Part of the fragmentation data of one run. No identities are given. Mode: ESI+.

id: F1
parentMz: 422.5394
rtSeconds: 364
peaks:
  - {mz: 149.0120, intensity: 100}
  - {mz: 131.0026, intensity: 68}
  - {mz: 167.0217, intensity: 26}
  - {mz: 393.9726, intensity: 12}
  - {mz: 100.9885, intensity: 12}

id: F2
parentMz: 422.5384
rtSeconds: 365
peaks:
  - {mz: 149.0131, intensity: 100}
  - {mz: 131.0017, intensity: 74}
  - {mz: 167.0223, intensity: 29}
  - {mz: 116.9866, intensity: 14}
  - {mz: 119.0004, intensity: 12}
  - {mz: 393.9668, intensity: 11}

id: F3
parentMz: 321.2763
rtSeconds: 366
peaks:
  - {mz: 209.1508, intensity: 100}
  - {mz: 321.2756, intensity: 13}
  - {mz: 210.1536, intensity: 12}
  - {mz: 139.0727, intensity: 5}
  - {mz: 127.0715, intensity: 4}
  - {mz: 149.0157, intensity: 3}
  - {mz: 209.1025, intensity: 2}

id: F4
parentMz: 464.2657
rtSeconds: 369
peaks:
  - {mz: 262.1810, intensity: 100}
  - {mz: 300.1976, intensity: 78}
  - {mz: 217.1097, intensity: 37}
  - {mz: 123.0687, intensity: 24}
  - {mz: 263.1837, intensity: 22}
  - {mz: 179.0951, intensity: 19}
  - {mz: 177.0777, intensity: 18}
  - {mz: 446.2484, intensity: 18}
  - {mz: 136.0764, intensity: 17}
  - {mz: 318.2087, intensity: 16}
  - {mz: 464.2670, intensity: 14}
  - {mz: 164.0724, intensity: 14}
  - {mz: 274.1799, intensity: 14}
  - {mz: 301.1962, intensity: 13}

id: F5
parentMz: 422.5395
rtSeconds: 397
peaks:
  - {mz: 131.0014, intensity: 100}
  - {mz: 149.0119, intensity: 90}
  - {mz: 167.0218, intensity: 32}
  - {mz: 393.9744, intensity: 12}
  - {mz: 112.9908, intensity: 11}
  - {mz: 132.0035, intensity: 11}
  - {mz: 185.0342, intensity: 11}
  - {mz: 331.9464, intensity: 11}
  - {mz: 134.9894, intensity: 10}

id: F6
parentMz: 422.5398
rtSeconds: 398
peaks:
  - {mz: 131.0012, intensity: 100}
  - {mz: 149.0110, intensity: 86}
  - {mz: 167.0212, intensity: 31}
  - {mz: 112.9912, intensity: 27}
  - {mz: 393.9710, intensity: 26}
  - {mz: 377.0193, intensity: 15}
  - {mz: 98.9736, intensity: 14}

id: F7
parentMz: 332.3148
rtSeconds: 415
peaks:
  - {mz: 149.0592, intensity: 100}
  - {mz: 314.3076, intensity: 29}
  - {mz: 105.0341, intensity: 16}
  - {mz: 150.0584, intensity: 5}
  - {mz: 131.0069, intensity: 4}
  - {mz: 296.2973, intensity: 4}
  - {mz: 315.3083, intensity: 4}

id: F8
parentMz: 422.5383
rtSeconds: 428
peaks:
  - {mz: 149.0127, intensity: 100}
  - {mz: 131.0015, intensity: 87}
  - {mz: 167.0236, intensity: 57}
  - {mz: 413.9748, intensity: 19}
  - {mz: 276.9921, intensity: 17}
  - {mz: 56.9671, intensity: 15}
  - {mz: 365.1009, intensity: 14}
  - {mz: 203.0531, intensity: 13}

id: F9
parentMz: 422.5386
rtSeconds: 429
peaks:
  - {mz: 131.0016, intensity: 100}
  - {mz: 149.0121, intensity: 84}
  - {mz: 167.0234, intensity: 34}
  - {mz: 98.9752, intensity: 15}
  - {mz: 413.9745, intensity: 13}
  - {mz: 415.9696, intensity: 13}
  - {mz: 58.9625, intensity: 12}

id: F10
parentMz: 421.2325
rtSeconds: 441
peaks:
  - {mz: 419.1863, intensity: 100}
  - {mz: 149.0118, intensity: 81}
  - {mz: 167.0222, intensity: 74}
  - {mz: 131.0021, intensity: 66}
  - {mz: 421.2348, intensity: 55}
  - {mz: 321.1458, intensity: 54}
  - {mz: 221.0566, intensity: 45}
  - {mz: 393.9619, intensity: 34}
  - {mz: 146.9843, intensity: 29}
  - {mz: 331.9471, intensity: 26}

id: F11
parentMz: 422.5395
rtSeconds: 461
peaks:
  - {mz: 149.0105, intensity: 100}
  - {mz: 131.0009, intensity: 84}
  - {mz: 420.2799, intensity: 49}
  - {mz: 365.1030, intensity: 28}
  - {mz: 167.0249, intensity: 27}
  - {mz: 185.0462, intensity: 13}
  - {mz: 105.0364, intensity: 13}
  - {mz: 311.9478, intensity: 13}

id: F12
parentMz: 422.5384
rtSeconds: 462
peaks:
  - {mz: 131.0010, intensity: 100}
  - {mz: 149.0130, intensity: 83}
  - {mz: 420.2778, intensity: 57}
  - {mz: 167.0249, intensity: 56}
  - {mz: 365.1083, intensity: 43}
  - {mz: 393.9705, intensity: 35}
  - {mz: 112.9874, intensity: 25}

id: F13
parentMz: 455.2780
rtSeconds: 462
peaks:
  - {mz: 455.2762, intensity: 100}
  - {mz: 139.0409, intensity: 7}
  - {mz: 149.0138, intensity: 7}

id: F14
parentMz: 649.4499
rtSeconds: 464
peaks:
  - {mz: 649.4498, intensity: 100}
  - {mz: 337.1037, intensity: 19}
  - {mz: 338.1060, intensity: 2}
  - {mz: 133.0864, intensity: 1}
  - {mz: 622.0310, intensity: 1}
  - {mz: 89.0610, intensity: 1}

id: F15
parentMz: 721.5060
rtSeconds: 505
peaks:
  - {mz: 721.5080, intensity: 100}

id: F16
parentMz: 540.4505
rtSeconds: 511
peaks:
  - {mz: 133.0844, intensity: 100}
  - {mz: 89.0589, intensity: 49}
  - {mz: 177.1124, intensity: 44}
  - {mz: 327.2003, intensity: 44}
  - {mz: 365.1027, intensity: 11}
  - {mz: 239.1502, intensity: 10}
  - {mz: 90.0638, intensity: 8}
  - {mz: 283.1748, intensity: 8}

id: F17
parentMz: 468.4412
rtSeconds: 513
peaks:
  - {mz: 368.3531, intensity: 100}
  - {mz: 468.4430, intensity: 59}
  - {mz: 311.2941, intensity: 49}
  - {mz: 466.5326, intensity: 25}
  - {mz: 369.3548, intensity: 22}
  - {mz: 328.3236, intensity: 16}
  - {mz: 312.3005, intensity: 9}
  - {mz: 329.3215, intensity: 6}
  - {mz: 123.1164, intensity: 5}
  - {mz: 102.0903, intensity: 3}
  - {mz: 219.0201, intensity: 3}

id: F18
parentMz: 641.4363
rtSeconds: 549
peaks:
  - {mz: 641.4364, intensity: 100}
  - {mz: 389.2548, intensity: 5}

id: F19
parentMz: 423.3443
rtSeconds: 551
peaks:
  - {mz: 423.3473, intensity: 100}
  - {mz: 365.1084, intensity: 23}
  - {mz: 203.0508, intensity: 8}
  - {mz: 242.2843, intensity: 6}

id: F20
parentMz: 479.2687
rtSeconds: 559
peaks:
  - {mz: 479.2687, intensity: 100}
  - {mz: 365.1103, intensity: 6}

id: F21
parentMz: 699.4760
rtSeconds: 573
peaks:
  - {mz: 699.4750, intensity: 100}
  - {mz: 365.1076, intensity: 17}
  - {mz: 447.2935, intensity: 5}
  - {mz: 175.1324, intensity: 5}

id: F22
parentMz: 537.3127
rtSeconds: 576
peaks:
  - {mz: 537.3087, intensity: 100}
  - {mz: 365.1033, intensity: 9}
  - {mz: 203.0520, intensity: 5}
  - {mz: 282.2855, intensity: 5}

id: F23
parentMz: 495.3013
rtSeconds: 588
peaks:
  - {mz: 495.3003, intensity: 100}
  - {mz: 363.1983, intensity: 1}

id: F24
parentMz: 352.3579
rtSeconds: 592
peaks:
  - {mz: 352.3581, intensity: 100}
  - {mz: 100.0743, intensity: 24}
  - {mz: 83.0735, intensity: 7}

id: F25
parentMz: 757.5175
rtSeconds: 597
peaks:
  - {mz: 184.0728, intensity: 100}
  - {mz: 757.5179, intensity: 43}
  - {mz: 185.0773, intensity: 5}
  - {mz: 563.3746, intensity: 2}

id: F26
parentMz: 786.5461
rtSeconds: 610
peaks:
  - {mz: 184.0732, intensity: 100}
  - {mz: 786.5361, intensity: 44}
  - {mz: 605.5499, intensity: 44}
  - {mz: 606.5538, intensity: 14}
  - {mz: 603.5369, intensity: 6}
  - {mz: 185.0743, intensity: 5}
  - {mz: 365.1107, intensity: 4}
  - {mz: 352.2838, intensity: 3}
  - {mz: 109.1033, intensity: 3}
  - {mz: 339.2888, intensity: 3}
  - {mz: 465.3903, intensity: 3}
  - {mz: 604.5433, intensity: 3}
  - {mz: 601.5216, intensity: 2}

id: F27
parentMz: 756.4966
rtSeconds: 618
peaks:
  - {mz: 184.0726, intensity: 100}
  - {mz: 756.4916, intensity: 38}
  - {mz: 125.0000, intensity: 4}
  - {mz: 185.0779, intensity: 4}
  - {mz: 87.0446, intensity: 3}
  - {mz: 337.1047, intensity: 3}
  - {mz: 365.1106, intensity: 2}
  - {mz: 363.0888, intensity: 2}
  - {mz: 733.4990, intensity: 2}

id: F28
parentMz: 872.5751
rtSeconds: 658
peaks:
  - {mz: 872.5756, intensity: 100}
  - {mz: 365.1064, intensity: 17}
  - {mz: 417.2462, intensity: 6}
  - {mz: 533.3286, intensity: 4}
  - {mz: 366.1094, intensity: 3}
  - {mz: 649.4214, intensity: 3}
  - {mz: 591.3745, intensity: 3}
  - {mz: 869.7250, intensity: 3}
  - {mz: 765.4934, intensity: 2}
  - {mz: 200.1192, intensity: 2}
  - {mz: 707.4606, intensity: 2}
  - {mz: 766.5101, intensity: 2}
  - {mz: 341.1978, intensity: 2}

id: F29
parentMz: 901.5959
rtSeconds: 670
peaks:
  - {mz: 901.5978, intensity: 100}
  - {mz: 365.1046, intensity: 7}
  - {mz: 707.4460, intensity: 5}
  - {mz: 475.2882, intensity: 4}
  - {mz: 769.6246, intensity: 4}

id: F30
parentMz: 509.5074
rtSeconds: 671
peaks:
  - {mz: 254.2481, intensity: 100}
  - {mz: 282.2802, intensity: 88}
  - {mz: 299.3097, intensity: 34}
  - {mz: 255.2507, intensity: 21}
  - {mz: 283.2779, intensity: 18}
  - {mz: 507.3288, intensity: 18}
  - {mz: 271.2737, intensity: 16}
  - {mz: 281.2977, intensity: 16}
  - {mz: 310.3107, intensity: 14}
  - {mz: 253.2603, intensity: 13}

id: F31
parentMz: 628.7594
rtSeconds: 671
peaks:
  - {mz: 628.7584, intensity: 100}
  - {mz: 365.1072, intensity: 19}
  - {mz: 409.2713, intensity: 7}
  - {mz: 447.2868, intensity: 6}
  - {mz: 626.4157, intensity: 5}

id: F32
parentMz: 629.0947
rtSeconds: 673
peaks:
  - {mz: 629.0940, intensity: 100}
  - {mz: 117.0906, intensity: 5}
  - {mz: 365.1068, intensity: 4}
  - {mz: 380.2477, intensity: 4}

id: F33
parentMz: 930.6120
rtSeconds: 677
peaks:
  - {mz: 930.6172, intensity: 100}
  - {mz: 365.1067, intensity: 7}
  - {mz: 765.5038, intensity: 5}
  - {mz: 928.6378, intensity: 5}
  - {mz: 928.1323, intensity: 5}
  - {mz: 823.5345, intensity: 4}
  - {mz: 533.3288, intensity: 4}
  - {mz: 649.4218, intensity: 4}
  - {mz: 707.4617, intensity: 4}
  - {mz: 766.5055, intensity: 3}
  - {mz: 881.5811, intensity: 3}
  - {mz: 591.3524, intensity: 3}
  - {mz: 417.2417, intensity: 3}
  - {mz: 475.2834, intensity: 2}

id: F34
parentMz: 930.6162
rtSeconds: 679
peaks:
  - {mz: 930.6224, intensity: 100}
  - {mz: 365.1089, intensity: 8}
  - {mz: 707.4537, intensity: 4}
  - {mz: 200.1174, intensity: 4}
  - {mz: 417.2429, intensity: 3}
  - {mz: 366.1079, intensity: 3}
  - {mz: 591.3817, intensity: 3}
  - {mz: 649.4186, intensity: 3}
  - {mz: 928.6145, intensity: 3}
  - {mz: 157.1210, intensity: 2}
  - {mz: 823.5318, intensity: 2}
  - {mz: 765.4817, intensity: 2}
  - {mz: 206.1407, intensity: 2}
  - {mz: 186.1237, intensity: 2}

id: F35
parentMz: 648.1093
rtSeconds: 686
peaks:
  - {mz: 648.1046, intensity: 100}
  - {mz: 337.1058, intensity: 53}
  - {mz: 338.1107, intensity: 9}
  - {mz: 365.0986, intensity: 6}
  - {mz: 467.3139, intensity: 4}
  - {mz: 389.2536, intensity: 3}
  - {mz: 645.5295, intensity: 3}

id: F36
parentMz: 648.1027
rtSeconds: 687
peaks:
  - {mz: 648.1035, intensity: 100}
  - {mz: 337.1042, intensity: 47}
  - {mz: 338.1069, intensity: 5}
  - {mz: 365.0990, intensity: 5}
  - {mz: 632.0967, intensity: 4}
  - {mz: 438.2870, intensity: 4}
  - {mz: 632.4218, intensity: 3}
  - {mz: 409.2646, intensity: 3}
  - {mz: 186.1266, intensity: 3}
  - {mz: 175.1315, intensity: 2}
  - {mz: 633.1041, intensity: 2}

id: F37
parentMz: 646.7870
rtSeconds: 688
peaks:
  - {mz: 337.1053, intensity: 100}
  - {mz: 365.1097, intensity: 23}
  - {mz: 452.2884, intensity: 17}
  - {mz: 505.3305, intensity: 17}
  - {mz: 563.3663, intensity: 12}
  - {mz: 417.2463, intensity: 11}
  - {mz: 533.3359, intensity: 10}

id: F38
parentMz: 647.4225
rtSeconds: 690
peaks:
  - {mz: 647.4234, intensity: 100}
  - {mz: 337.1052, intensity: 69}
  - {mz: 365.1032, intensity: 18}
  - {mz: 338.1098, intensity: 8}
  - {mz: 447.2961, intensity: 8}
  - {mz: 438.2940, intensity: 6}
  - {mz: 475.2823, intensity: 6}
  - {mz: 632.4268, intensity: 6}
  - {mz: 516.3409, intensity: 5}
  - {mz: 632.0765, intensity: 5}
  - {mz: 632.7613, intensity: 5}
  - {mz: 371.2386, intensity: 4}

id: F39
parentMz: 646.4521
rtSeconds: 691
peaks:
  - {mz: 337.1021, intensity: 100}
  - {mz: 365.1054, intensity: 25}
  - {mz: 409.2688, intensity: 16}
  - {mz: 423.2678, intensity: 14}
  - {mz: 135.0024, intensity: 11}
  - {mz: 591.3676, intensity: 9}

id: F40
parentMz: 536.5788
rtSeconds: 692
peaks:
  - {mz: 536.5786, intensity: 100}
  - {mz: 365.1028, intensity: 11}
  - {mz: 203.0522, intensity: 8}
  - {mz: 284.2939, intensity: 5}
  - {mz: 282.2769, intensity: 4}
  - {mz: 381.7971, intensity: 4}
  - {mz: 366.1096, intensity: 4}
  - {mz: 336.8053, intensity: 3}
  - {mz: 185.0429, intensity: 3}
  - {mz: 489.8125, intensity: 2}
  - {mz: 318.7903, intensity: 2}
  - {mz: 134.9984, intensity: 2}
  - {mz: 534.5956, intensity: 2}
  - {mz: 408.7885, intensity: 1}

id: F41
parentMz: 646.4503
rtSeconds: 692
peaks:
  - {mz: 337.1042, intensity: 100}
  - {mz: 365.1048, intensity: 46}
  - {mz: 632.4247, intensity: 17}
  - {mz: 632.7568, intensity: 14}
  - {mz: 525.3473, intensity: 13}

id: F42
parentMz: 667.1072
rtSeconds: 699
peaks:
  - {mz: 667.1061, intensity: 100}
  - {mz: 365.1085, intensity: 18}
  - {mz: 563.3822, intensity: 5}
  - {mz: 663.7607, intensity: 4}
  - {mz: 651.7839, intensity: 4}

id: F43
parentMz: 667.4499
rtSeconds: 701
peaks:
  - {mz: 667.4468, intensity: 100}
  - {mz: 365.1056, intensity: 22}
  - {mz: 652.1049, intensity: 8}
  - {mz: 452.2960, intensity: 6}
  - {mz: 651.7684, intensity: 6}
  - {mz: 481.3083, intensity: 5}
  - {mz: 87.0426, intensity: 5}
  - {mz: 651.4318, intensity: 4}
  - {mz: 366.1093, intensity: 4}

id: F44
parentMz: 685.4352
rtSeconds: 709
peaks:
  - {mz: 685.4360, intensity: 100}

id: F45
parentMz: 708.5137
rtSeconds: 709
peaks:
  - {mz: 663.4539, intensity: 100}
  - {mz: 551.3301, intensity: 93}
  - {mz: 607.3920, intensity: 88}
  - {mz: 495.2663, intensity: 56}
  - {mz: 608.3925, intensity: 39}
  - {mz: 664.4531, intensity: 34}
  - {mz: 552.3337, intensity: 33}
  - {mz: 496.2692, intensity: 21}
  - {mz: 365.1056, intensity: 18}
  - {mz: 365.1334, intensity: 15}
  - {mz: 439.2030, intensity: 11}
  - {mz: 665.4606, intensity: 9}
  - {mz: 609.3962, intensity: 8}
  - {mz: 440.2129, intensity: 6}

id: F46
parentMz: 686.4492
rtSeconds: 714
peaks:
  - {mz: 686.4473, intensity: 100}
  - {mz: 683.4335, intensity: 6}
  - {mz: 510.3102, intensity: 5}
  - {mz: 670.7674, intensity: 5}

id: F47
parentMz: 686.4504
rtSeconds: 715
peaks:
  - {mz: 686.4496, intensity: 100}
  - {mz: 671.1198, intensity: 6}
  - {mz: 533.3312, intensity: 6}
  - {mz: 670.7886, intensity: 6}
  - {mz: 649.4086, intensity: 4}
  - {mz: 671.4558, intensity: 4}
  - {mz: 683.4216, intensity: 4}
  - {mz: 475.2902, intensity: 3}
  - {mz: 481.3183, intensity: 3}
  - {mz: 417.2492, intensity: 3}
  - {mz: 258.1631, intensity: 3}
  - {mz: 365.0980, intensity: 3}
  - {mz: 539.3453, intensity: 3}

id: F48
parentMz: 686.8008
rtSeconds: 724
peaks:
  - {mz: 686.8013, intensity: 100}
  - {mz: 135.0026, intensity: 6}
  - {mz: 683.4220, intensity: 6}
  - {mz: 365.1110, intensity: 5}
  - {mz: 371.2426, intensity: 4}
  - {mz: 429.2760, intensity: 4}

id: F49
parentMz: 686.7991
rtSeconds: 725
peaks:
  - {mz: 686.7994, intensity: 100}
  - {mz: 365.1048, intensity: 6}
  - {mz: 683.4423, intensity: 4}
  - {mz: 526.3570, intensity: 4}

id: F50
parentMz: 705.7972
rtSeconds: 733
peaks:
  - {mz: 705.8005, intensity: 100}
  - {mz: 365.1031, intensity: 21}
  - {mz: 365.1354, intensity: 14}
  - {mz: 481.3033, intensity: 7}
  - {mz: 510.3238, intensity: 6}
  - {mz: 690.8022, intensity: 5}
  - {mz: 337.1044, intensity: 5}
  - {mz: 591.3591, intensity: 5}
  - {mz: 690.4564, intensity: 5}

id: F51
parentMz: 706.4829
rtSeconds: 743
peaks:
  - {mz: 706.4822, intensity: 100}
  - {mz: 365.1329, intensity: 24}
  - {mz: 365.1068, intensity: 16}
  - {mz: 447.2848, intensity: 7}
  - {mz: 366.1312, intensity: 5}
  - {mz: 203.0520, intensity: 4}

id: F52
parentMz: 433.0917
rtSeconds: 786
peaks:
  - {mz: 365.1053, intensity: 100}
  - {mz: 203.0526, intensity: 40}
  - {mz: 185.0426, intensity: 13}
  - {mz: 366.1083, intensity: 10}
  - {mz: 204.0506, intensity: 3}
  - {mz: 184.8867, intensity: 3}
  - {mz: 135.0033, intensity: 3}
  - {mz: 367.1116, intensity: 2}

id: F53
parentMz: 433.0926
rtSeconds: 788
peaks:
  - {mz: 365.1049, intensity: 100}
  - {mz: 203.0528, intensity: 48}
  - {mz: 185.0419, intensity: 23}
  - {mz: 366.1096, intensity: 16}
  - {mz: 90.9763, intensity: 9}
  - {mz: 158.9644, intensity: 5}
  - {mz: 204.0555, intensity: 4}
  - {mz: 226.9513, intensity: 3}
  - {mz: 367.1209, intensity: 3}
  - {mz: 184.8844, intensity: 3}
  - {mz: 252.8759, intensity: 2}

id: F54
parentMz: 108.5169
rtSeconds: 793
peaks:
  - {mz: 57.9376, intensity: 100}
  - {mz: 97.0092, intensity: 92}
  - {mz: 106.0145, intensity: 70}
  - {mz: 101.9484, intensity: 57}
  - {mz: 99.9453, intensity: 55}
  - {mz: 87.0029, intensity: 38}
  - {mz: 72.9383, intensity: 31}
  - {mz: 88.0043, intensity: 28}
  - {mz: 102.9546, intensity: 23}

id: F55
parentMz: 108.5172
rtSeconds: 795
peaks:
  - {mz: 97.0090, intensity: 100}
  - {mz: 57.9374, intensity: 93}
  - {mz: 99.9486, intensity: 63}
  - {mz: 106.0141, intensity: 56}
  - {mz: 88.0043, intensity: 55}
  - {mz: 87.0035, intensity: 31}
  - {mz: 96.0087, intensity: 31}
  - {mz: 101.9464, intensity: 30}
  - {mz: 98.9620, intensity: 24}
  - {mz: 102.9563, intensity: 20}

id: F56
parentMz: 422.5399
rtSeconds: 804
peaks:
  - {mz: 149.0112, intensity: 100}
  - {mz: 131.0006, intensity: 71}
  - {mz: 167.0207, intensity: 43}
  - {mz: 112.9911, intensity: 21}
  - {mz: 164.9848, intensity: 17}
  - {mz: 264.9043, intensity: 15}
  - {mz: 282.9132, intensity: 14}
  - {mz: 226.8828, intensity: 13}
  - {mz: 286.9000, intensity: 13}

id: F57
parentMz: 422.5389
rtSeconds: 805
peaks:
  - {mz: 149.0122, intensity: 100}
  - {mz: 131.0022, intensity: 95}
  - {mz: 167.0207, intensity: 35}
  - {mz: 393.9735, intensity: 23}
  - {mz: 98.9748, intensity: 21}
  - {mz: 166.9778, intensity: 13}

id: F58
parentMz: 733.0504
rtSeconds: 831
peaks:
  - {mz: 622.0288, intensity: 100}
  - {mz: 644.0115, intensity: 75}
  - {mz: 149.0094, intensity: 38}
  - {mz: 377.0188, intensity: 34}
  - {mz: 130.9991, intensity: 19}
  - {mz: 602.0291, intensity: 19}
  - {mz: 623.0171, intensity: 14}
  - {mz: 640.9995, intensity: 13}
  - {mz: 167.0203, intensity: 12}
  - {mz: 697.9907, intensity: 11}
  - {mz: 386.0223, intensity: 10}
  - {mz: 100.9902, intensity: 10}

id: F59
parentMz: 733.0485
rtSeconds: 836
peaks:
  - {mz: 622.0265, intensity: 100}
  - {mz: 644.0128, intensity: 54}
  - {mz: 377.0185, intensity: 46}
  - {mz: 149.0114, intensity: 32}
  - {mz: 623.0311, intensity: 26}
  - {mz: 602.0229, intensity: 17}
  - {mz: 167.0220, intensity: 16}
  - {mz: 645.0174, intensity: 14}
  - {mz: 131.0030, intensity: 12}
  - {mz: 386.0239, intensity: 11}
  - {mz: 640.9877, intensity: 10}

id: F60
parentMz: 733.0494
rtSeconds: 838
peaks:
  - {mz: 622.0273, intensity: 100}
  - {mz: 644.0103, intensity: 53}
  - {mz: 377.0174, intensity: 35}
  - {mz: 131.0025, intensity: 18}
  - {mz: 149.0105, intensity: 16}
  - {mz: 167.0228, intensity: 15}
  - {mz: 386.0224, intensity: 10}
  - {mz: 602.0190, intensity: 9}
  - {mz: 623.0327, intensity: 9}
  - {mz: 641.0059, intensity: 9}
  - {mz: 397.0266, intensity: 6}

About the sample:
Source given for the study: food metagenome
Acquired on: maXis
Method: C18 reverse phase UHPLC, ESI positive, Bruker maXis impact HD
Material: beverage
Setting: liquid
Food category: beverage_alcoholic
Extract: ethanol-water (9:1)
Title: GFOP - Food - Beverage - Data set 1
